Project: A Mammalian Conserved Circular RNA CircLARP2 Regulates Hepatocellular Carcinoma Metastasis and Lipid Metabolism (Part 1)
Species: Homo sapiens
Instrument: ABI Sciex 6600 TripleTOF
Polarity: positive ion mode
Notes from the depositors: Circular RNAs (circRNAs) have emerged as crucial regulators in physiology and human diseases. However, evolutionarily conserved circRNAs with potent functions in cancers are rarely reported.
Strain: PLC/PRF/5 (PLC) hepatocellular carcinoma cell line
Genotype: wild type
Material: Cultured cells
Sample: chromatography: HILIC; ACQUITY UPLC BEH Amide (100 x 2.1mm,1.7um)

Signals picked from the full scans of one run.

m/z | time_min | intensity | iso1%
271.072 | 3.86 | 5.7e3 | -
76.039 | 3.86 | 4.9e3 | -
229.001 | 3.86 | 4.1e3 | -
250.986 | 3.86 | 3.4e3 | -
162.020 | 3.86 | 2.7e3 | -
570.276 | 3.88 | 5.4e3 | 30
304.213 | 3.88 | 4.1e3 | -
419.751 | 3.88 | 4.0e3 | -
463.005 | 3.88 | 4.0e3 | -
838.487 | 3.88 | 2.8e3 | 48
836.478 | 3.89 | 4.2e3 | 61
243.078 | 3.89 | 4.1e3 | -
192.102 | 3.89 | 3.1e3 | -
843.459 | 3.89 | 2.7e3 | -
821.476 | 3.89 | 2.6e3 | 66
112.050 | 3.90 | 5.3e3 | -
836.490 | 3.90 | 5.2e3 | -
1087.685 | 3.90 | 3.2e3 | 56
339.344 | 3.90 | 2.5e3 | -
572.292 | 3.90 | 2.4e3 | 27
526.310 | 3.91 | 1.4e4 | 38
238.106 | 3.91 | 1.2e4 | 16
341.304 | 3.91 | 1.1e4 | 27
548.295 | 3.91 | 5.4e3 | 22
418.745 | 3.91 | 4.5e3 | -
188.096 | 3.91 | 4.2e3 | -
100.111 | 3.91 | 3.7e3 | -
244.083 | 3.91 | 2.9e3 | -
508.306 | 3.91 | 2.4e3 | -
297.118 | 3.91 | 2.4e3 | -
188.174 | 3.91 | 2.3e3 | -
810.465 | 3.92 | 1.1e4 | 57
220.106 | 3.92 | 1.1e4 | -
405.738 | 3.92 | 8.7e3 | 54
124.086 | 3.92 | 4.9e3 | -
205.083 | 3.92 | 3.8e3 | -
146.117 | 3.92 | 3.4e3 | -
184.074 | 3.92 | 2.8e3 | -
150.054 | 3.92 | 2.8e3 | -
568.253 | 3.92 | 2.5e3 | -
524.293 | 3.93 | 2.0e4 | 29
232.168 | 3.93 | 1.3e4 | 16
339.285 | 3.93 | 8.4e3 | -
546.274 | 3.93 | 4.5e3 | 39
301.148 | 3.93 | 4.0e3 | -
175.055 | 3.93 | 3.5e3 | -
506.285 | 3.93 | 3.0e3 | -
98.975 | 3.94 | 3.4e3 | -
223.109 | 3.94 | 3.3e3 | -
233.059 | 3.94 | 3.3e3 | -
110.072 | 3.94 | 2.3e3 | -
338.342 | 3.95 | 7.1e3 | -
145.074 | 3.95 | 2.4e3 | -
278.085 | 3.96 | 1.4e4 | -
294.058 | 3.96 | 1.2e4 | 13
226.068 | 3.96 | 3.4e3 | -
533.179 | 3.96 | 2.4e3 | -
217.063 | 3.97 | 1.7e4 | 13
498.281 | 3.97 | 4.9e3 | 26
363.288 | 3.97 | 3.3e3 | -
365.302 | 3.97 | 3.0e3 | 29
605.304 | 3.99 | 4.2e3 | 36
496.264 | 3.99 | 3.7e3 | -
607.321 | 3.99 | 3.2e3 | 35
257.055 | 3.99 | 2.8e3 | -
293.115 | 4.00 | 1.9e4 | 12
160.042 | 4.00 | 6.4e3 | 8
176.037 | 4.00 | 5.3e3 | 10
114.036 | 4.00 | 4.4e3 | -
172.096 | 4.00 | 3.6e3 | -
178.052 | 4.00 | 3.1e3 | -
623.315 | 4.01 | 8.5e3 | 28
130.050 | 4.01 | 8.3e3 | -
180.068 | 4.01 | 8.3e3 | 8
204.069 | 4.01 | 6.7e3 | -
163.042 | 4.01 | 6.1e3 | -
174.112 | 4.01 | 5.4e3 | -
603.290 | 4.01 | 5.0e3 | -
261.143 | 4.01 | 4.4e3 | -
361.273 | 4.01 | 4.1e3 | -
164.073 | 4.01 | 3.0e3 | -
335.070 | 4.01 | 2.6e3 | -
645.296 | 4.01 | 2.5e3 | -
643.282 | 4.01 | 2.4e3 | 29
215.048 | 4.03 | 1.5e4 | 11
601.330 | 4.03 | 1.0e4 | 35
169.059 | 4.03 | 6.1e3 | -
639.286 | 4.03 | 5.8e3 | 33
621.298 | 4.03 | 5.5e3 | 32
220.083 | 4.03 | 5.3e3 | 21
326.144 | 4.03 | 4.9e3 | 23
117.036 | 4.03 | 3.3e3 | -
565.310 | 4.03 | 3.3e3 | 59
229.154 | 4.03 | 2.7e3 | -
335.074 | 4.03 | 2.6e3 | -
661.269 | 4.03 | 2.4e3 | 31
176.074 | 4.03 | 2.3e3 | -
231.079 | 4.03 | 2.3e3 | 20
581.308 | 4.04 | 1.8e4 | 27
339.289 | 4.04 | 1.5e4 | 25
599.317 | 4.04 | 7.1e3 | 28
604.274 | 4.04 | 2.6e3 | -
194.103 | 4.04 | 2.3e3 | -
244.154 | 4.05 | 2.2e4 | 18
637.272 | 4.05 | 6.3e3 | 32
278.049 | 4.05 | 4.3e3 | -
271.014 | 4.05 | 2.9e3 | -
675.227 | 4.05 | 2.7e3 | -
297.991 | 4.06 | 4.1e3 | -
308.970 | 4.06 | 3.5e3 | -
84.910 | 4.08 | 3.8e3 | -
314.005 | 4.08 | 2.9e3 | -
166.951 | 4.09 | 7.9e3 | -
555.290 | 4.09 | 2.7e3 | -
611.257 | 4.09 | 2.6e3 | -
632.090 | 4.11 | 1.2e4 | 34
226.023 | 4.11 | 1.1e4 | -
429.055 | 4.11 | 5.0e3 | -
173.081 | 4.13 | 1.4e4 | 9
518.961 | 4.13 | 9.9e3 | -
851.099 | 4.13 | 8.5e3 | 38
500.995 | 4.13 | 6.1e3 | 23
520.958 | 4.13 | 5.2e3 | -
1054.130 | 4.13 | 4.7e3 | 61
93.069 | 4.13 | 4.3e3 | -
102.046 | 4.13 | 3.6e3 | -
119.071 | 4.13 | 2.6e3 | -
149.059 | 4.14 | 1.7e4 | 11
118.064 | 4.14 | 1.3e4 | -
144.079 | 4.14 | 1.3e4 | -
131.049 | 4.14 | 1.1e4 | -
77.038 | 4.14 | 9.1e3 | -
463.082 | 4.14 | 7.9e3 | -
890.107 | 4.14 | 6.6e3 | 44
676.177 | 4.14 | 6.5e3 | 51
91.054 | 4.14 | 5.8e3 | -
107.049 | 4.14 | 5.8e3 | -
244.078 | 4.14 | 5.6e3 | -
1093.142 | 4.14 | 5.4e3 | 46
79.053 | 4.14 | 5.3e3 | -
671.103 | 4.14 | 5.0e3 | -
112.895 | 4.14 | 4.9e3 | -
119.714 | 4.14 | 4.2e3 | -
130.062 | 4.14 | 2.5e3 | -
726.083 | 4.15 | 1.8e4 | 40
222.096 | 4.15 | 1.7e4 | 13
159.091 | 4.15 | 1.2e4 | -
126.054 | 4.15 | 8.9e3 | -
512.154 | 4.15 | 8.2e3 | -
523.052 | 4.15 | 8.1e3 | -
652.061 | 4.15 | 5.1e3 | -
949.071 | 4.15 | 5.1e3 | -
559.970 | 4.15 | 4.5e3 | -
1047.054 | 4.15 | 4.2e3 | -
117.056 | 4.15 | 4.2e3 | -
77.014 | 4.15 | 4.1e3 | -
521.993 | 4.15 | 3.8e3 | -
241.251 | 4.15 | 3.6e3 | -
1152.111 | 4.15 | 3.4e3 | -
265.033 | 4.15 | 3.2e3 | -
748.036 | 4.15 | 3.2e3 | -
951.075 | 4.15 | 3.0e3 | -
297.964 | 4.15 | 3.0e3 | -
612.027 | 4.15 | 2.5e3 | -
143.070 | 4.15 | 2.4e3 | -
142.065 | 4.15 | 2.3e3 | -
765.097 | 4.15 | 2.3e3 | -
144.065 | 4.16 | 1.1e4 | -
298.006 | 4.16 | 8.0e3 | -
844.017 | 4.16 | 7.6e3 | 52
640.979 | 4.16 | 7.2e3 | 31
368.087 | 4.16 | 6.1e3 | -
746.041 | 4.16 | 6.1e3 | -
941.992 | 4.16 | 5.4e3 | -
527.032 | 4.16 | 4.5e3 | 31
785.052 | 4.16 | 4.3e3 | 38
245.993 | 4.16 | 4.3e3 | -
413.902 | 4.16 | 4.2e3 | -
395.939 | 4.16 | 4.1e3 | -
547.005 | 4.16 | 4.0e3 | -
421.974 | 4.16 | 3.9e3 | -
883.022 | 4.16 | 3.6e3 | -
96.044 | 4.16 | 3.4e3 | -
1086.068 | 4.16 | 3.3e3 | -
467.961 | 4.16 | 2.9e3 | -
885.025 | 4.16 | 2.9e3 | -
415.902 | 4.16 | 2.8e3 | -
476.959 | 4.17 | 1.7e4 | 18
378.985 | 4.17 | 1.1e4 | 20
438.950 | 4.17 | 1.1e4 | -
738.959 | 4.17 | 9.8e3 | 31
836.936 | 4.17 | 7.4e3 | -
358.027 | 4.17 | 6.1e3 | -
838.936 | 4.17 | 5.2e3 | -
1013.067 | 4.17 | 3.8e3 | -
943.988 | 4.17 | 3.7e3 | -
875.951 | 4.17 | 3.4e3 | -
245.996 | 4.17 | 3.1e3 | -
877.945 | 4.17 | 2.5e3 | -
237.987 | 4.17 | 2.5e3 | -
177.964 | 4.17 | 2.5e3 | -
441.948 | 4.17 | 2.5e3 | -
779.967 | 4.17 | 2.3e3 | -
574.937 | 4.17 | 2.3e3 | -
653.088 | 4.18 | 1.8e4 | 31
908.011 | 4.18 | 7.7e3 | -
535.926 | 4.18 | 7.7e3 | 20
810.032 | 4.18 | 7.2e3 | 40
712.055 | 4.18 | 5.3e3 | -
910.007 | 4.18 | 5.1e3 | -
196.960 | 4.18 | 4.3e3 | -
484.981 | 4.18 | 3.8e3 | -
849.043 | 4.18 | 3.6e3 | -
318.965 | 4.18 | 3.5e3 | -
947.023 | 4.18 | 3.5e3 | -
692.100 | 4.18 | 3.1e3 | -
672.913 | 4.18 | 3.0e3 | -
467.012 | 4.18 | 2.7e3 | -
751.066 | 4.18 | 2.7e3 | -
548.033 | 4.20 | 1.9e4 | 22
450.056 | 4.20 | 1.8e4 | 19
704.976 | 4.20 | 1.6e4 | 24
607.000 | 4.20 | 1.1e4 | 25
979.085 | 4.20 | 6.2e3 | -
429.102 | 4.20 | 4.4e3 | -
743.989 | 4.20 | 4.3e3 | -
881.106 | 4.20 | 4.2e3 | -
584.089 | 4.20 | 3.5e3 | -
513.018 | 4.20 | 3.3e3 | -
981.085 | 4.20 | 3.1e3 | -
433.977 | 4.20 | 3.0e3 | -
1018.092 | 4.20 | 2.6e3 | -
874.023 | 4.21 | 1.8e4 | 33
802.951 | 4.21 | 1.6e4 | -
776.048 | 4.21 | 1.5e4 | 30
945.099 | 4.21 | 1.5e4 | 43
678.074 | 4.21 | 1.1e4 | 26
847.123 | 4.21 | 9.6e3 | 36
749.146 | 4.21 | 6.4e3 | 36
1016.170 | 4.21 | 6.2e3 | -
433.030 | 4.21 | 5.6e3 | -
387.990 | 4.21 | 4.2e3 | -
815.059 | 4.21 | 3.6e3 | -
717.084 | 4.21 | 3.1e3 | -
843.962 | 4.21 | 2.8e3 | -
984.104 | 4.21 | 2.8e3 | -
911.110 | 4.22 | 2.2e4 | 39
619.102 | 4.22 | 1.7e4 | 30
813.141 | 4.22 | 1.6e4 | 35
715.164 | 4.22 | 1.2e4 | 23
267.996 | 4.22 | 1.1e4 | -
982.188 | 4.22 | 7.4e3 | 46
437.046 | 4.22 | 6.3e3 | -
379.920 | 4.22 | 5.9e3 | -
452.989 | 4.22 | 5.0e3 | -
459.063 | 4.22 | 4.8e3 | -
361.954 | 4.22 | 4.8e3 | -
913.035 | 4.22 | 4.2e3 | -
884.210 | 4.22 | 4.2e3 | -
114.892 | 4.22 | 3.8e3 | -
646.008 | 4.22 | 3.3e3 | -
530.137 | 4.22 | 3.0e3 | -
815.992 | 4.22 | 2.6e3 | -
281.944 | 4.22 | 2.3e3 | -
804.951 | 4.23 | 9.7e3 | 32
479.037 | 4.23 | 8.2e3 | -
844.037 | 4.23 | 7.0e3 | 36
940.014 | 4.23 | 4.1e3 | -
365.972 | 4.23 | 4.0e3 | -
381.057 | 4.23 | 3.9e3 | -
744.928 | 4.23 | 3.5e3 | -
752.993 | 4.23 | 2.5e3 | -
646.944 | 4.23 | 2.4e3 | -
1037.995 | 4.23 | 2.3e3 | -
1009.094 | 4.23 | 2.3e3 | -
772.965 | 4.24 | 1.4e4 | 25
674.990 | 4.24 | 9.3e3 | 20
938.018 | 4.24 | 6.4e3 | -
309.985 | 4.24 | 5.8e3 | -
803.955 | 4.24 | 5.6e3 | -
212.010 | 4.24 | 4.9e3 | -
746.925 | 4.24 | 4.9e3 | -
207.372 | 4.24 | 4.3e3 | -
443.899 | 4.24 | 3.6e3 | -
1035.995 | 4.24 | 3.4e3 | -
577.011 | 4.24 | 2.9e3 | -
583.943 | 4.24 | 2.7e3 | -
639.852 | 4.24 | 2.5e3 | -
603.915 | 4.25 | 1.9e4 | 17
797.868 | 4.25 | 1.5e4 | 22
633.900 | 4.25 | 1.3e4 | 25
407.963 | 4.25 | 1.3e4 | 11
866.944 | 4.25 | 1.2e4 | 30
964.925 | 4.25 | 9.1e3 | 26
673.848 | 4.25 | 8.6e3 | 19
505.939 | 4.25 | 4.6e3 | -
575.873 | 4.25 | 4.5e3 | -
381.916 | 4.25 | 4.1e3 | -
1064.896 | 4.25 | 3.5e3 | -
577.871 | 4.25 | 3.2e3 | -
870.937 | 4.25 | 2.9e3 | -
681.920 | 4.25 | 2.9e3 | -
772.893 | 4.25 | 2.4e3 | -
1162.873 | 4.25 | 2.4e3 | -
196.072 | 4.27 | 5.2e3 | -
897.847 | 4.27 | 4.4e3 | 29
402.718 | 4.27 | 2.3e3 | -
308.848 | 4.28 | 1.3e4 | -
310.846 | 4.28 | 7.6e3 | -
210.871 | 4.28 | 5.5e3 | -
672.910 | 4.28 | 3.3e3 | -
995.832 | 4.28 | 3.2e3 | -
541.877 | 4.28 | 2.8e3 | -
893.849 | 4.29 | 1.5e4 | 29
991.825 | 4.29 | 1.2e4 | 33
1089.796 | 4.29 | 6.2e3 | 36
140.934 | 4.29 | 4.8e3 | -
1189.773 | 4.29 | 3.3e3 | 41
731.879 | 4.30 | 1.6e4 | 25
331.863 | 4.30 | 5.5e3 | -
136.521 | 4.30 | 4.7e3 | -
318.878 | 4.30 | 3.0e3 | -
924.744 | 4.31 | 1.1e4 | 26
1022.724 | 4.31 | 8.2e3 | -
624.875 | 4.31 | 4.3e3 | 20
656.830 | 4.31 | 4.2e3 | -
527.203 | 4.31 | 3.7e3 | -
236.185 | 4.31 | 3.6e3 | -
798.726 | 4.31 | 3.3e3 | -
670.753 | 4.31 | 3.2e3 | -
1187.782 | 4.31 | 2.9e3 | -
735.874 | 4.31 | 2.8e3 | -
994.683 | 4.31 | 2.6e3 | -
1167.691 | 4.31 | 2.5e3 | -
1093.801 | 4.31 | 2.5e3 | -
1069.718 | 4.31 | 2.5e3 | -
1067.724 | 4.31 | 2.4e3 | -
996.675 | 4.31 | 2.4e3 | -
728.794 | 4.32 | 1.5e4 | -
434.864 | 4.32 | 1.4e4 | -
826.773 | 4.32 | 1.3e4 | 26
1116.708 | 4.32 | 1.1e4 | 46
1120.701 | 4.32 | 4.6e3 | -
962.685 | 4.32 | 4.5e3 | -
829.852 | 4.32 | 3.1e3 | -
800.726 | 4.32 | 3.0e3 | -
896.704 | 4.32 | 2.8e3 | -
614.802 | 4.32 | 2.6e3 | -
898.707 | 4.32 | 2.3e3 | -
338.892 | 4.32 | 2.3e3 | -
602.776 | 4.33 | 1.4e4 | 13
504.798 | 4.33 | 1.0e4 | -
666.758 | 4.33 | 9.8e3 | 28
764.733 | 4.33 | 8.7e3 | 32
506.798 | 4.33 | 6.5e3 | -
862.709 | 4.33 | 5.7e3 | 23
606.770 | 4.33 | 5.2e3 | -
612.806 | 4.33 | 4.5e3 | -
1058.660 | 4.33 | 4.1e3 | 27
700.748 | 4.33 | 3.6e3 | -
702.749 | 4.33 | 3.5e3 | -
514.830 | 4.33 | 3.3e3 | -
584.812 | 4.33 | 3.2e3 | -
1158.632 | 4.33 | 3.2e3 | -
1062.651 | 4.33 | 3.1e3 | -
374.826 | 4.33 | 3.1e3 | -
264.926 | 4.33 | 3.1e3 | -
256.980 | 4.33 | 3.0e3 | -
292.883 | 4.33 | 2.9e3 | -
1156.637 | 4.33 | 2.8e3 | -
408.821 | 4.33 | 2.8e3 | -
564.812 | 4.33 | 2.5e3 | -
406.825 | 4.33 | 2.4e3 | -
192.906 | 4.34 | 9.7e3 | -
316.919 | 4.34 | 8.5e3 | -
610.850 | 4.34 | 8.1e3 | 21
568.779 | 4.34 | 7.5e3 | 14
372.825 | 4.34 | 7.2e3 | -
602.921 | 4.34 | 6.6e3 | -
218.942 | 4.34 | 6.6e3 | -
512.868 | 4.34 | 5.8e3 | -
414.893 | 4.34 | 4.8e3 | -
737.830 | 4.34 | 3.8e3 | -
472.800 | 4.34 | 3.7e3 | -
362.902 | 4.34 | 3.7e3 | -
558.854 | 4.34 | 3.3e3 | -
212.869 | 4.34 | 2.6e3 | -
514.870 | 4.34 | 2.5e3 | -
178.873 | 4.36 | 7.8e3 | -
112.896 | 4.36 | 5.8e3 | -
673.853 | 4.36 | 5.5e3 | -
392.904 | 4.36 | 5.3e3 | -
837.805 | 4.36 | 2.8e3 | -
739.827 | 4.36 | 2.8e3 | -
114.893 | 4.36 | 2.8e3 | -
463.976 | 4.36 | 2.4e3 | -
573.015 | 4.37 | 1.7e4 | -
742.063 | 4.37 | 1.5e4 | -
509.022 | 4.37 | 1.0e4 | -
361.952 | 4.37 | 6.0e3 | -
